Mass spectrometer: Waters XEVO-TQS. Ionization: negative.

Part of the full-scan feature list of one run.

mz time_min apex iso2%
576.404 10.54 1.4e6 -
292.953 10.54 1.3e6 -
240.842 10.54 1.0e6 -
227.142 10.54 9.7e5 -
185.208 10.54 9.6e5 -
498.375 10.58 1.6e6 -
268.818 10.58 1.3e6 -
180.727 10.58 1.2e6 -
421.752 10.58 1.2e6 -
269.138 10.63 1.5e6 -
241.162 10.63 1.3e6 -
452.094 10.63 1.3e6 -
576.148 10.63 1.3e6 -
117.153 10.63 1.1e6 -
632.476 10.67 1.5e6 -
168.947 10.67 1.4e6 -
89.110 10.67 1.3e6 -
184.824 10.67 1.1e6 -
276.884 10.67 1.1e6 -
76.881 10.72 1.5e6 -
292.889 10.72 1.2e6 -
499.143 10.76 1.4e6 -
264.529 10.76 1.3e6 -
268.754 10.76 1.2e6 -
632.028 10.76 1.1e6 -
248.972 10.80 1.4e6 -
146.923 10.80 1.4e6 -
325.345 10.80 1.2e6 -
114.784 10.85 1.5e6 -
293.209 10.85 1.4e6 -
118.881 10.85 1.2e6 -
422.072 10.85 1.1e6 -
185.144 10.85 1.1e6 -
116.961 10.85 8.1e5 -
118.689 10.89 1.5e6 -
227.014 10.89 1.5e6 -
632.348 10.89 1.4e6 -
479.811 10.89 1.2e6 -
275.028 10.89 9.0e5 -
196.796 10.89 8.8e5 -
477.635 10.94 1.5e6 -
241.098 10.94 1.5e6 -
452.030 10.94 1.3e6 -
135.847 10.94 1.2e6 -
366.955 10.94 1.0e6 -
310.877 10.94 9.0e5 -
136.872 10.98 1.3e6 -
422.392 10.98 1.1e6 -
198.717 10.98 1.0e6 -
420.919 10.98 9.7e5 -
499.207 11.02 1.4e6 -
576.212 11.02 1.4e6 -
172.724 11.02 1.1e6 -
339.045 11.07 1.4e6 -
576.596 11.07 1.2e6 -
184.952 11.07 1.2e6 -
324.897 11.07 1.1e6 -
324.961 11.07 1.0e6 -
280.981 11.11 1.5e6 -
135.591 11.11 1.1e6 -
292.825 11.11 1.0e6 -
114.528 11.11 1.0e6 -
93.272 11.15 1.4e6 -
576.340 11.15 1.3e6 -
118.881 11.15 1.0e6 -
253.133 11.15 9.7e5 -
297.050 11.20 7.8e5 -
241.290 11.24 1.2e6 -
136.744 11.24 1.1e6 -
367.403 11.24 1.1e6 -
240.778 11.29 9.0e5 -
119.073 11.33 1.5e6 -
451.838 11.33 1.4e6 -
180.983 11.33 1.1e6 -
137.896 11.33 1.1e6 -
576.148 11.33 1.1e6 -
576.020 11.33 1.0e6 -
266.513 11.33 9.3e5 -
498.375 11.37 1.5e6 -
268.754 11.37 1.1e6 -
60.043 11.37 1.0e6 -
632.284 11.42 1.2e6 -
576.468 11.42 1.2e6 -
366.955 11.42 1.2e6 -
422.008 11.42 1.1e6 -
88.854 11.42 9.1e5 -
422.136 11.46 1.2e6 -
576.212 11.51 1.5e6 -
292.889 11.51 1.3e6 -
169.011 11.51 1.2e6 -
274.900 11.51 1.1e6 -
264.593 11.51 1.0e6 -
172.532 11.51 9.5e5 -
174.837 11.55 1.4e6 -
118.689 11.55 1.3e6 -
421.880 11.55 1.1e6 -
338.853 11.55 9.5e5 -
227.206 11.59 1.6e6 -
227.142 11.59 1.5e6 -
310.877 11.59 1.1e6 -
280.789 11.59 1.0e6 -
135.975 11.64 1.4e6 -
136.168 11.64 1.2e6 -
199.037 11.64 1.2e6 -
168.883 11.64 1.2e6 -
421.944 11.64 1.2e6 -
114.528 11.64 1.2e6 -
175.093 11.64 1.1e6 -
119.265 11.64 1.1e6 -
276.948 11.64 1.1e6 -
92.567 11.64 9.0e5 -
425.080 11.68 9.2e5 -
577.044 11.68 8.7e5 -
169.267 11.68 7.4e5 -
310.813 11.73 1.4e6 -
248.908 11.73 1.4e6 -
367.083 11.73 1.3e6 -
59.658 11.73 1.2e6 -
422.392 11.73 1.1e6 -
576.340 11.73 1.0e6 -
241.290 11.77 1.5e6 -
293.273 11.77 1.4e6 -
252.941 11.77 1.1e6 -
293.337 11.77 1.0e6 -
180.727 11.77 7.2e5 -
135.783 11.81 1.5e6 -
269.074 11.81 1.4e6 -
157.231 11.81 1.3e6 -
168.819 11.86 1.5e6 -
152.237 11.86 1.3e6 -
422.008 11.86 1.3e6 -
156.783 11.86 1.3e6 -
253.133 11.86 1.2e6 -
88.982 11.86 1.1e6 -
281.173 11.90 1.2e6 -
118.817 11.95 1.5e6 -
451.966 11.95 1.5e6 -
92.567 11.95 1.3e6 -
576.660 11.95 1.3e6 -
478.979 11.95 1.2e6 -
292.697 11.95 1.0e6 -
667.296 11.95 1.0e6 -
280.917 11.95 1.0e6 -
422.200 11.99 1.6e6 -
94.616 11.99 1.5e6 -
267.282 11.99 1.5e6 -
147.179 11.99 1.2e6 -
498.311 11.99 1.1e6 -
89.238 11.99 9.1e5 -
479.491 12.03 1.4e6 -
135.719 12.03 1.0e6 -
632.092 12.03 9.4e5 -
284.438 12.08 1.5e6 -
114.464 12.08 1.5e6 -
136.744 12.08 1.4e6 -
158.703 12.08 1.3e6 -
115.168 12.08 1.3e6 -
298.778 12.08 1.3e6 -
60.107 12.08 1.3e6 -
116.897 12.08 1.1e6 -
253.197 12.08 1.1e6 -
94.680 12.08 1.1e6 -
172.916 12.12 1.6e6 -
311.005 12.12 1.4e6 -
269.330 12.12 1.1e6 -
425.208 12.12 1.1e6 -
220.996 12.12 7.8e5 -
479.619 12.16 1.3e6 -
184.760 12.21 1.5e6 -
366.827 12.21 1.2e6 -
297.050 12.21 1.1e6 -
421.944 12.21 1.0e6 -
117.025 12.21 9.4e5 -
138.152 12.21 7.9e5 -
136.808 12.25 1.3e6 -
146.603 12.25 1.2e6 -
146.667 12.25 9.3e5 -
172.660 12.30 1.6e6 -
310.941 12.30 1.1e6 -
293.145 12.30 1.0e6 -
265.297 12.34 1.4e6 -
88.918 12.34 1.2e6 -
59.979 12.34 1.1e6 -
174.581 12.34 9.8e5 -
498.631 12.38 1.6e6 -
170.676 12.38 1.5e6 -
136.680 12.38 1.4e6 -
298.842 12.38 1.3e6 -
498.247 12.38 1.3e6 -
253.069 12.38 9.7e5 -
227.206 12.43 1.5e6 -
93.272 12.43 1.4e6 -
169.011 12.43 1.4e6 -
161.008 12.43 1.3e6 -
116.961 12.43 1.2e6 -
576.468 12.43 1.1e6 -
201.214 12.47 1.2e6 -
293.017 12.52 1.5e6 -
217.667 12.52 1.3e6 -
421.880 12.52 1.3e6 -
268.882 12.52 1.2e6 -
298.906 12.52 9.3e5 -
479.555 12.52 8.9e5 -
156.719 12.52 8.8e5 -
338.853 12.52 8.6e5 -
135.783 12.56 1.4e6 -
217.987 12.56 1.2e6 -
632.540 12.56 1.1e6 -
175.221 12.56 1.1e6 -
281.109 12.56 9.6e5 -
325.153 12.56 7.8e5 -
478.979 12.60 1.5e6 -
114.912 12.60 1.4e6 -
94.936 12.60 1.2e6 -
170.740 12.60 1.2e6 -
174.901 12.65 1.5e6 -
499.207 12.65 1.4e6 -
269.202 12.65 1.3e6 -
172.916 12.69 1.4e6 -
240.970 12.69 1.4e6 -
173.044 12.69 1.3e6 -
576.148 12.69 1.2e6 -
339.109 12.69 1.1e6 -
604.120 12.69 1.0e6 -
171.252 12.74 1.5e6 -
156.655 12.74 1.4e6 -
114.656 12.74 1.4e6 -
114.592 12.74 8.3e5 -
293.145 12.78 1.5e6 -
201.278 12.78 1.1e6 -
170.548 12.78 9.2e5 -
92.759 12.82 1.5e6 -
135.911 12.82 1.2e6 -
218.179 12.87 1.4e6 -
151.533 12.87 1.4e6 -
253.005 12.87 1.2e6 -
265.361 12.87 1.1e6 -
266.705 12.91 1.3e6 -
298.970 12.91 1.3e6 -
276.820 12.91 1.1e6 -
339.237 12.91 9.0e5 -
160.752 12.96 1.6e6 -
269.074 12.96 1.3e6 -
200.765 13.00 1.6e6 -
116.704 13.00 1.5e6 -
156.911 13.00 1.5e6 -
266.769 13.00 1.4e6 -
137.640 13.00 1.3e6 -
165.170 13.00 1.3e6 -
200.701 13.00 1.2e6 -
164.850 13.00 9.6e5 -
171.316 13.00 9.3e5 -
253.069 13.04 1.6e6 -
172.084 13.04 1.5e6 -
92.567 13.04 1.4e6 -
264.785 13.04 1.3e6 -
89.238 13.04 9.5e5 -
298.586 13.09 1.2e6 -
158.639 13.09 1.1e6 -
201.278 13.13 1.3e6 -
116.576 13.13 1.2e6 -
266.833 13.18 1.4e6 -
136.808 13.18 1.4e6 -
451.710 13.18 9.1e5 -
232.967 13.18 8.5e5 -
268.946 13.22 1.6e6 -
269.266 13.22 1.5e6 -
114.656 13.22 1.5e6 -
576.212 13.22 1.3e6 -
160.944 13.22 1.3e6 -
147.179 13.22 1.1e6 -
62.347 13.22 9.3e5 -
116.640 13.22 8.8e5 -
169.203 13.26 1.2e6 -
298.906 13.26 1.1e6 -
156.975 13.31 1.6e6 -
124.067 13.31 1.5e6 -
367.147 13.31 1.4e6 -
421.944 13.31 1.2e6 -
311.198 13.31 6.9e5 -
200.637 13.35 1.5e6 -
171.828 13.35 1.5e6 -
146.731 13.35 1.5e6 -
240.842 13.35 1.3e6 -
172.660 13.35 1.1e6 -
89.174 13.39 1.5e6 -
256.526 13.39 1.4e6 -
168.627 13.39 1.3e6 -
116.833 13.39 1.1e6 -
156.847 13.39 1.0e6 -
118.945 13.39 9.0e5 -
227.078 13.44 1.6e6 -
218.115 13.44 1.5e6 -
158.960 13.44 1.4e6 -
339.045 13.44 1.2e6 -
175.157 13.44 9.1e5 -
135.783 13.48 1.6e6 -
284.502 13.48 1.5e6 -
157.039 13.48 1.4e6 -
172.468 13.48 1.3e6 -
227.142 13.48 1.1e6 -
299.034 13.48 8.5e5 -
170.612 13.53 1.5e6 -
171.124 13.53 1.3e6 -
60.235 13.53 1.1e6 -
172.148 13.53 9.7e5 -
174.901 13.57 1.5e6 -
198.909 13.57 1.3e6 -
172.276 13.57 1.2e6 -
172.596 13.61 1.3e6 -
264.849 13.61 9.4e5 -
93.272 13.66 1.5e6 -
217.923 13.66 1.3e6 -
174.773 13.70 1.5e6 -
171.700 13.70 1.4e6 -
151.661 13.70 1.3e6 -
88.598 13.70 1.3e6 -
137.896 13.70 1.2e6 -
218.051 13.70 1.2e6 -
94.616 13.70 1.1e6 -
632.220 13.70 1.0e6 -
479.555 13.75 1.3e6 -
226.950 13.75 1.3e6 -
200.958 13.75 1.2e6 -
298.650 13.79 1.5e6 -
136.168 13.79 1.2e6 -
135.655 13.83 1.6e6 -
118.817 13.83 1.5e6 -
240.906 13.83 1.5e6 -
135.719 13.83 1.5e6 -
124.067 13.83 1.1e6 -
298.970 13.92 1.5e6 -
268.882 13.92 1.3e6 -
226.822 13.92 9.2e5 -
136.808 13.97 1.5e6 -
241.162 13.97 1.5e6 -
269.138 13.97 1.2e6 -
117.089 13.97 1.0e6 -
201.022 13.97 9.9e5 -
479.747 13.97 7.8e5 -
123.875 14.01 1.5e6 -
172.596 14.01 1.4e6 -
172.084 14.01 1.3e6 -
88.662 14.01 1.3e6 -
632.540 14.01 1.3e6 -
124.003 14.01 1.2e6 -
151.533 14.01 1.2e6 -
156.655 14.05 1.2e6 -
451.838 14.05 1.2e6 -
169.203 14.05 1.0e6 -
479.619 14.05 1.0e6 -
172.212 14.05 8.4e5 -
156.847 14.10 1.4e6 -
157.103 14.10 1.3e6 -
201.150 14.14 1.4e6 -
89.174 14.14 1.3e6 -
150.381 14.14 1.0e6 -
158.896 14.14 9.9e5 -
498.375 14.19 1.6e6 -
171.508 14.19 1.4e6 -
135.975 14.19 1.4e6 -
324.961 14.19 1.1e6 -
215.106 14.19 9.9e5 -
89.238 14.19 7.9e5 -
241.034 14.23 1.5e6 -
174.837 14.23 1.4e6 -
118.945 14.23 1.3e6 -
283.798 14.27 1.5e6 -
174.517 14.27 1.1e6 -
297.242 14.32 1.4e6 -
367.147 14.32 1.3e6 -
281.109 14.32 1.1e6 -
267.218 14.36 1.6e6 -
479.555 14.36 1.3e6 -
256.590 14.36 1.2e6 -
172.148 14.40 1.6e6 -
187.065 14.40 1.2e6 -
421.816 14.40 1.2e6 -
422.520 14.45 1.4e6 -
124.003 14.45 1.4e6 -
123.747 14.45 1.4e6 -
269.010 14.45 1.2e6 -
115.232 14.45 1.2e6 -
280.917 14.45 1.1e6 -
88.982 14.49 1.4e6 -
136.616 14.49 1.3e6 -
158.896 14.49 1.2e6 -
232.775 14.49 8.4e5 -
175.029 14.54 1.6e6 -
147.244 14.54 1.2e6 -
136.104 14.54 1.1e6 -
157.231 14.58 1.2e6 -
422.328 14.62 1.5e6 -
311.005 14.62 1.1e6 -
165.298 14.62 9.2e5 -
265.297 14.67 1.2e6 -
150.381 14.71 9.8e5 -
265.041 14.76 1.4e6 -
